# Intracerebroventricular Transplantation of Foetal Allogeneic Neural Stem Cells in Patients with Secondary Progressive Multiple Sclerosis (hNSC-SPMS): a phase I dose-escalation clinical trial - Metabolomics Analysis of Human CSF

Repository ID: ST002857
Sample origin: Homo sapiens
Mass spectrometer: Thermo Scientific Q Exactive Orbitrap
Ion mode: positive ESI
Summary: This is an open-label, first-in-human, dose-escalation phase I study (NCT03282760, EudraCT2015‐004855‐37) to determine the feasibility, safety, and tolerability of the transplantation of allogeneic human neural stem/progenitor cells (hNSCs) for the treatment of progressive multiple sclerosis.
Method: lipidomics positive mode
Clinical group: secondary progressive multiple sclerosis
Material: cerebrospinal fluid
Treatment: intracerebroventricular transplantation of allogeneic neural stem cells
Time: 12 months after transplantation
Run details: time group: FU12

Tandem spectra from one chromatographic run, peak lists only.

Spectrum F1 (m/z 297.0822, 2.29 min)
73.0477 5
91.0580 28
225.0436 19
237.0789 45
256.2637 19
266.9987 20
281.0504 31
283.0301 100

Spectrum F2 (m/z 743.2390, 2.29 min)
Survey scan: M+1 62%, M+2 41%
59.0613 100

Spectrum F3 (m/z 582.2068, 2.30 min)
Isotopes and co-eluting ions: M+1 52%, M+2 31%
55.9453 73
61.0013 72
187.8069 86
484.4109 94
507.8810 100

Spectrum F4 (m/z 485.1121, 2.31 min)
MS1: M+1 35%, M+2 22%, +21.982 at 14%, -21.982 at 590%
87.0709 17
91.0575 17
447.4980 20
485.1119 100

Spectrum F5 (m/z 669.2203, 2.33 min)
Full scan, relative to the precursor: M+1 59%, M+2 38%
59.0613 100

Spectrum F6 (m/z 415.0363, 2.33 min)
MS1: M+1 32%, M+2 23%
73.0475 20
91.0579 100
119.0857 7
285.0095 19
344.9761 61
355.0697 37
415.0362 16

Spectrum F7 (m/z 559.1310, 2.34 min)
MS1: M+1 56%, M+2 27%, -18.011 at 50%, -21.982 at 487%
51.9697 18
153.1201 26
429.1284 24
559.1356 100

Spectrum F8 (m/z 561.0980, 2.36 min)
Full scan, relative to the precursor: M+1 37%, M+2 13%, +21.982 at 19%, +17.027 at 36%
52.0562 54
60.6135 52
75.8411 60
97.9641 65
121.6127 61
127.2974 57
143.5240 66
250.4946 64
447.0469 100

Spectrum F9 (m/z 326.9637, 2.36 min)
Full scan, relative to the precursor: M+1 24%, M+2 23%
62.0811 23
62.9159 21
68.0373 24
80.9677 24
225.0429 100
227.0230 38

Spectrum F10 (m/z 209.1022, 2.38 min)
135.0804 35
149.0234 31
149.0440 10
167.0554 100
169.0347 4
209.1001 6

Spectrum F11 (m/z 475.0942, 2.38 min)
73.0474 21
91.0578 100
95.8733 15
129.1402 13
281.7433 14
291.8555 16
308.1827 14
344.9742 81
359.0256 22
415.0375 84
444.7398 16
447.9439 15

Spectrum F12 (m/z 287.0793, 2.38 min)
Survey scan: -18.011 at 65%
55.9595 14
70.1024 12
79.1049 14
194.1874 16
227.0215 100
227.0409 69
229.0014 70
245.0327 20
247.0105 41

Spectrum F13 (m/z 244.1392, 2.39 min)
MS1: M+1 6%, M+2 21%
101.0088 12
119.0192 100
137.0295 67
142.0350 58
160.0454 24
161.0659 85
179.0764 70
184.0820 5
228.0409 5

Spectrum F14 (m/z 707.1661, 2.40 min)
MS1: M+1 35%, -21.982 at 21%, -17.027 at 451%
56.0355 76
223.2128 86
454.6529 89
534.1335 100

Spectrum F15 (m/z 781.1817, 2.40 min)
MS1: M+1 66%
70.0962 67
91.0577 69
120.8655 75
171.9208 88
202.8720 84
208.1328 79
213.0157 77
256.1768 75
354.3922 79
354.9017 100
372.0446 86
715.8460 81

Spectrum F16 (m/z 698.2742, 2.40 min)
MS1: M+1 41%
62.4284 78
68.2019 84
68.2720 99
74.6712 76
81.4771 72
95.0609 97
97.8261 94
127.5406 85
157.7487 99
173.4383 100
199.8916 96

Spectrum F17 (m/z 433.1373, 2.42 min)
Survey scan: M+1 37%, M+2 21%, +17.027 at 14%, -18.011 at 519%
73.0477 17
91.0580 100
138.0066 19
148.1101 17
162.1969 22
344.9763 23
359.0273 26

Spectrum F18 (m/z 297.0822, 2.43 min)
91.0580 19
225.0430 11
256.2638 18
266.9990 24
281.0508 27
283.0303 100

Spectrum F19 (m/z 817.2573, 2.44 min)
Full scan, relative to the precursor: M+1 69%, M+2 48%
59.0613 100
66.8868 10
71.8853 9
80.9063 10
124.8872 10
550.1283 12
637.1129 11

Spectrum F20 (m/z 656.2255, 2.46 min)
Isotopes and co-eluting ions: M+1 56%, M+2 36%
55.0121 42
77.9835 58
91.0579 100
153.0070 52
325.1983 56

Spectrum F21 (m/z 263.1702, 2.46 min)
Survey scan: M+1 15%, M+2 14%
101.0092 6
119.0192 95
137.0296 63
161.0402 9
161.0659 100
179.0528 6
179.0763 91

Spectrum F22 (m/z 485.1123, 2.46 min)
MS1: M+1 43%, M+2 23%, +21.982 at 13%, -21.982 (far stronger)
66.0412 32
88.9300 31
157.8983 37
277.9777 34
333.6562 33
336.9702 32
485.1115 100

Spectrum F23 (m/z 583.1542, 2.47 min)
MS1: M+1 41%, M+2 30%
73.0475 13
91.0578 100
118.9622 14
154.9811 14
376.6901 13
571.8633 12
580.7990 14

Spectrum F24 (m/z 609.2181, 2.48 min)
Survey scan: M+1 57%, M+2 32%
59.0613 100

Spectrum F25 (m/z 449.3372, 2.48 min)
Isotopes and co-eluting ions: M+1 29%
59.0613 100
73.0476 15
87.9894 13
91.0581 37
125.9313 12
153.0670 12
164.1943 12
220.2331 14
251.1511 14
346.9735 22

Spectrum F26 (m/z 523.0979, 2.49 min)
73.0475 23
91.0579 100
97.0436 8
112.1295 7
125.9341 7
167.0553 25
278.2530 8
301.0577 12
303.0533 9
344.9758 24
359.0297 38
412.8769 8

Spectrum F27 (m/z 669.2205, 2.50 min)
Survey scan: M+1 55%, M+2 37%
59.0613 100
517.4163 4

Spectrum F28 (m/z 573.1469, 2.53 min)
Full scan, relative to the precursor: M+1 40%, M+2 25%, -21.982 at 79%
56.7846 74
58.1376 75
58.6805 89
63.6140 74
67.6122 83
72.1043 91
80.8363 91
81.8291 77
85.6497 76
118.2618 91
120.4293 85
127.1370 82
186.6456 95
208.7875 100
223.3966 94

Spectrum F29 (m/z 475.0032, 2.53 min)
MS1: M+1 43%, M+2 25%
53.9817 5
73.0476 17
80.9221 7
81.0500 7
90.8749 7
91.0579 100
117.9036 9
151.0168 9
156.0151 7
210.2653 7
235.1458 7
343.6643 7
344.9764 13
403.9784 8
415.0338 10
443.9228 8
475.0035 11

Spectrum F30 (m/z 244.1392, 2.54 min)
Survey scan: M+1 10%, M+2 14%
101.0086 11
119.0191 100
137.0295 72
142.0350 70
160.0455 32
161.0411 4
161.0658 85
179.0763 91
184.0823 5
